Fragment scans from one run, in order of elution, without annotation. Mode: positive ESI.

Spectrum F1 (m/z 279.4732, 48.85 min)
81.117, 12
145.117, 29
149.146, 329
165.023, 44
191.242, 17
201.174, 67
205.159, 344
207.180, 14
219.127, 999
237.992, 26
238.929, 22
250.991, 11
255.929, 22
261.148, 19

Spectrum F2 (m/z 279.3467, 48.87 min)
145.084, 10
149.113, 505
179.148, 23
201.090, 94
205.135, 209
219.107, 999
223.177, 45
233.180, 25
237.001, 18
237.835, 15
243.149, 33
249.179, 35
250.993, 10
255.939, 55
268.929, 16
276.023, 27

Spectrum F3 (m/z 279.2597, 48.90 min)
149.175, 320
153.148, 17
201.113, 107
205.119, 178
219.107, 999
220.086, 27
223.203, 39
237.992, 17
243.304, 24
250.931, 27
255.923, 21
271.844, 52

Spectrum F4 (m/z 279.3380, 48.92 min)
149.103, 311
159.147, 11
167.086, 13
173.086, 45
180.210, 19
201.071, 146
205.186, 186
207.148, 29
219.123, 999
221.023, 15
223.116, 18
233.273, 16
237.968, 32
250.968, 41
255.867, 23
261.179, 44

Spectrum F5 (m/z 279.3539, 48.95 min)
149.096, 344
167.057, 31
187.055, 19
197.054, 11
201.125, 104
202.055, 10
203.085, 23
205.120, 184
219.142, 999
221.241, 11
233.148, 13
237.942, 21
250.963, 23
255.980, 67
262.205, 37

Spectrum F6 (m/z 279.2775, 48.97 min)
149.123, 336
167.141, 45
201.152, 192
205.085, 225
219.144, 999
232.086, 28
242.899, 22
253.151, 33
255.932, 11
261.169, 85

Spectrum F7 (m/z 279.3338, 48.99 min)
149.143, 648
166.992, 50
187.179, 23
201.134, 269
205.067, 585
205.240, 49
219.130, 999
223.055, 20
232.992, 24
238.147, 16
250.826, 97
251.089, 12
253.242, 33
261.177, 72
262.117, 50

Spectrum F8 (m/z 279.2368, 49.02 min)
149.141, 599
173.210, 12
195.929, 11
201.230, 317
205.147, 277
214.023, 30
215.179, 129
219.154, 999
223.242, 44
250.932, 71
255.836, 90
261.156, 66
262.120, 13

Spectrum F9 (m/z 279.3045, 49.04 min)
149.109, 497
177.117, 10
201.137, 147
205.129, 72
215.180, 33
219.125, 999
219.992, 38
223.117, 16
233.179, 27
237.273, 44
243.054, 39
251.006, 116
256.002, 31
260.304, 49
261.180, 45
262.022, 10

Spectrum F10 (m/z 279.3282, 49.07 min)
149.104, 462
166.180, 24
167.148, 16
191.054, 17
201.082, 159
205.133, 194
219.105, 999
221.211, 37
223.179, 17
250.935, 26
255.961, 28
261.197, 30
269.055, 18
270.710, 32

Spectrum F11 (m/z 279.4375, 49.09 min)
149.128, 619
180.930, 42
183.211, 34
201.148, 101
204.231, 15
205.219, 183
219.120, 999
223.106, 62
238.086, 15
251.000, 118
255.992, 20
256.867, 26
261.269, 12

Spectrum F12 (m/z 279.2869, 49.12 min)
149.127, 411
167.180, 14
173.211, 27
191.200, 12
201.130, 202
205.033, 252
215.211, 31
218.148, 17
219.101, 999
237.119, 52
250.977, 65
255.898, 36
259.899, 29
273.930, 30

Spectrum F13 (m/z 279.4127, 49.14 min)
149.143, 302
163.085, 25
201.132, 185
205.191, 134
217.211, 16
219.088, 999
223.148, 50
233.117, 47
237.992, 29
239.023, 23
255.862, 46
257.054, 24
260.894, 51
261.216, 16

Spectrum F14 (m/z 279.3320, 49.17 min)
149.077, 285
167.086, 47
201.070, 166
204.882, 56
205.136, 82
217.148, 16
219.143, 999
220.055, 21
223.210, 14
250.975, 55
261.086, 14

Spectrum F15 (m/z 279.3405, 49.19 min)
149.122, 326
173.097, 33
187.211, 17
201.115, 254
204.055, 12
204.838, 24
205.132, 172
215.147, 38
219.138, 999
237.131, 50
250.927, 16
255.961, 16
261.118, 18

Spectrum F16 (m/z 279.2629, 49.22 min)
149.111, 667
201.095, 151
202.242, 30
205.112, 452
219.106, 999
220.117, 30
221.086, 47
223.117, 42
233.086, 15
238.148, 25
250.992, 27
256.043, 23
274.836, 35

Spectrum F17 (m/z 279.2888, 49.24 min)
111.149, 14
149.114, 561
177.148, 26
179.148, 18
201.121, 315
205.131, 228
215.180, 25
219.133, 999
223.099, 67
250.975, 65
260.961, 27
261.207, 55

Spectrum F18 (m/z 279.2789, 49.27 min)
107.148, 25
149.109, 298
191.242, 19
201.151, 120
205.142, 81
215.180, 29
219.096, 999
220.054, 24
221.085, 14
222.179, 15
233.242, 12
238.148, 31
250.947, 111
255.849, 34
256.156, 11
261.086, 57

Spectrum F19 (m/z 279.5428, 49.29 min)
129.054, 41
149.141, 352
167.179, 14
171.086, 32
190.930, 32
191.217, 21
201.119, 248
205.044, 306
219.115, 999
220.098, 17
221.055, 33
237.899, 17
238.930, 21
250.971, 29
255.961, 55
261.023, 56

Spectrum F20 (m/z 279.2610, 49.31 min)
149.118, 346
163.211, 19
181.055, 30
201.107, 158
205.155, 440
219.133, 999
220.148, 22
223.180, 28
250.992, 16
255.951, 15

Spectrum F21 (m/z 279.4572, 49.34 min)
149.140, 655
173.055, 56
191.179, 34
201.142, 214
205.121, 256
219.148, 999
220.992, 35
237.148, 22
238.054, 25
238.961, 16
247.115, 11
250.929, 28
255.908, 34
268.894, 21

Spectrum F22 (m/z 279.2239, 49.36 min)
149.137, 410
173.086, 67
175.116, 14
191.132, 80
201.074, 257
203.180, 54
205.138, 243
215.241, 24
219.124, 999
223.103, 23
234.991, 12
237.961, 25
242.179, 27
250.996, 79
258.922, 10
262.273, 47

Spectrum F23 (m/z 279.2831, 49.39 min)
95.116, 17
149.103, 499
159.117, 40
173.094, 39
201.111, 59
205.120, 185
215.049, 16
215.250, 14
219.133, 999
222.242, 15
223.156, 46
232.992, 26
251.003, 30
261.242, 48

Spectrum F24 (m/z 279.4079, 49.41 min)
149.100, 455
201.114, 80
205.108, 190
215.179, 38
219.108, 999
251.113, 43
255.930, 14
260.992, 82
261.297, 57

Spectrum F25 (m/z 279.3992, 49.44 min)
137.180, 27
149.134, 400
173.211, 41
201.181, 131
205.104, 141
219.129, 999
238.054, 24
243.171, 26
251.183, 24
261.181, 35

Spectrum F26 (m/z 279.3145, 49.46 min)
149.126, 510
167.117, 29
199.053, 16
201.050, 167
205.105, 312
215.125, 87
219.140, 999
223.148, 21
243.305, 59
250.922, 77

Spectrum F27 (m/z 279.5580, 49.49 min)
149.138, 304
159.174, 13
165.195, 14
185.023, 18
201.133, 91
205.150, 162
215.242, 16
219.122, 999
223.201, 16
238.867, 16
251.013, 56
257.023, 17
261.088, 15

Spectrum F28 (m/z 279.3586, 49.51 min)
149.112, 835
167.180, 17
201.146, 146
205.087, 185
214.960, 30
219.110, 999
220.148, 34
238.015, 14
250.961, 15
259.055, 25
260.304, 42
261.305, 24

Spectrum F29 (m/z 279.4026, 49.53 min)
149.124, 588
163.148, 10
172.987, 14
173.209, 30
187.210, 21
201.106, 228
205.104, 186
219.125, 999
221.054, 18
223.192, 18
238.992, 14
242.118, 25
243.239, 46
250.986, 10

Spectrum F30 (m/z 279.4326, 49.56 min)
149.157, 455
149.960, 24
167.085, 15
187.242, 64
201.135, 273
205.175, 183
215.117, 69
219.129, 999
223.273, 22
237.273, 118
238.023, 20
239.054, 17
243.075, 69
243.293, 18
251.043, 60

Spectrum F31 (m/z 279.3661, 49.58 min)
149.084, 416
173.170, 48
187.242, 37
191.180, 30
201.123, 150
205.128, 432
219.171, 999
223.210, 14
235.180, 21
236.179, 21
237.991, 10
250.930, 106
261.233, 19
269.023, 14

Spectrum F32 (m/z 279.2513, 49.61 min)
149.123, 438
159.148, 37
165.054, 25
201.131, 133
205.117, 94
219.128, 999
238.023, 24
243.180, 12

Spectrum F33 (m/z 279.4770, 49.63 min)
149.091, 745
167.073, 29
187.147, 13
201.110, 328
205.156, 418
215.180, 72
219.132, 999
220.117, 20
235.148, 25
239.055, 16
250.950, 53
256.023, 34

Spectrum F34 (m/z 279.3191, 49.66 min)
149.109, 374
149.930, 23
153.085, 17
167.023, 23
171.210, 24
173.180, 19
201.163, 79
204.859, 85
205.136, 242
219.158, 999
223.117, 21
238.150, 33
251.018, 40

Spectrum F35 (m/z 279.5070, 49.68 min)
149.125, 576
173.054, 22
181.085, 11
191.079, 103
201.180, 156
202.022, 10
205.023, 431
205.263, 22
206.117, 21
207.023, 58
216.148, 41
219.138, 999
233.210, 20
250.929, 37
274.742, 44

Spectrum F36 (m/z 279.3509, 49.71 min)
147.148, 58
149.106, 545
167.117, 48
191.099, 27
201.068, 80
205.116, 430
219.109, 999
233.180, 30
235.086, 70
251.022, 40

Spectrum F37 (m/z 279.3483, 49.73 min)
149.159, 541
167.117, 46
173.148, 49
191.023, 20
201.137, 223
204.862, 29
205.128, 257
219.124, 999
223.179, 56
250.951, 18
251.961, 47
261.147, 16

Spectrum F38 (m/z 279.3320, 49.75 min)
149.111, 401
173.086, 29
189.179, 28
201.082, 116
205.086, 331
219.138, 999
250.836, 20
261.233, 42

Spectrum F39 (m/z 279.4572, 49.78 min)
149.137, 353
201.055, 88
205.079, 304
219.122, 999
223.232, 22
238.022, 85
243.210, 14
250.920, 45
261.229, 62

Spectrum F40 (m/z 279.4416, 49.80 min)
149.103, 607
201.142, 157
205.104, 168
205.227, 44
215.211, 19
219.131, 999
237.086, 23
238.930, 36
250.867, 13
255.914, 31

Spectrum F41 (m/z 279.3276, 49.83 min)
149.139, 530
157.117, 21
166.992, 16
187.211, 12
191.181, 21
201.099, 96
205.173, 270
209.179, 37
219.114, 999
237.116, 10
256.117, 25
261.328, 38

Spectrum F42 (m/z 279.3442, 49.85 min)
149.158, 462
167.101, 46
179.055, 11
191.211, 17
201.157, 206
202.148, 31
204.917, 37
205.206, 43
219.124, 999
220.147, 13
238.007, 44
250.979, 59
255.929, 34
261.146, 102

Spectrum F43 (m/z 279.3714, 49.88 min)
149.128, 469
159.117, 22
201.089, 193
205.120, 286
219.111, 999
229.211, 33
255.805, 42
261.312, 45

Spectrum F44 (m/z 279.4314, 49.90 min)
149.101, 528
161.180, 42
167.054, 16
189.148, 22
191.210, 23
201.106, 169
205.068, 361
205.258, 59
219.105, 999
221.242, 58
223.150, 35
238.054, 24
250.936, 45
261.179, 32
277.023, 34

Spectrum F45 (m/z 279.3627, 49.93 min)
149.099, 511
173.054, 20
199.117, 35
201.088, 215
205.126, 91
213.960, 13
215.211, 51
219.159, 999
220.179, 30
223.002, 34
223.190, 29
237.948, 24
250.992, 28

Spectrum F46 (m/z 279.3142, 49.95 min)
149.120, 599
166.116, 23
173.180, 36
198.961, 42
201.195, 227
204.844, 69
205.132, 376
214.898, 18
215.122, 33
217.148, 21
219.131, 999
223.117, 51
236.273, 35
237.961, 40
250.930, 12
256.053, 13
259.210, 16

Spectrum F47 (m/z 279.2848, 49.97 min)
141.085, 13
149.134, 518
201.138, 122
205.091, 262
219.105, 999
237.930, 44
251.273, 32
256.023, 40
261.179, 19

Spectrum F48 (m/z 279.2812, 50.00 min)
149.129, 546
200.898, 12
201.162, 199
202.242, 35
205.130, 324
219.148, 999
223.166, 39
233.227, 75
238.023, 31
243.179, 22
250.961, 36
256.086, 39
259.148, 17
260.242, 16

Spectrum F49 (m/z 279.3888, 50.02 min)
149.103, 386
167.158, 25
173.148, 31
183.148, 12
187.242, 12
201.137, 157
204.041, 14
205.083, 91
206.993, 45
219.127, 999
219.961, 25
238.042, 22

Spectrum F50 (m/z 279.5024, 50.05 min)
149.145, 467
169.116, 12
191.227, 42
192.095, 18
195.186, 12
201.130, 112
205.174, 243
215.148, 22
219.139, 999
223.086, 10
250.995, 22

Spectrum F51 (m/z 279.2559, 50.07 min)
149.104, 432
177.086, 15
179.179, 18
187.242, 14
191.117, 10
200.086, 12
201.130, 123
205.101, 213
219.117, 999
223.088, 35
243.180, 14
250.960, 17
256.994, 17
261.280, 42

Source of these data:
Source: Tithonia diversifolia
Study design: Plant-insect interaction between Tithonia diversifolia and the butterfly Chlosyne lacinia was profiled by untargeted LC-MS/MS. Extracts of plant leaves and of insect feces, larvae, pupae, butterflies and eggs were compared to follow how plant metabolites are processed.
Extract: methanol:water 7:3
Material: leaves
Method: positive mode, ion trap
Dataset: C.lacinia e T. diversifolia
Tags: LC-MS, Chlosyne lacinia, Tithonia diversifolia
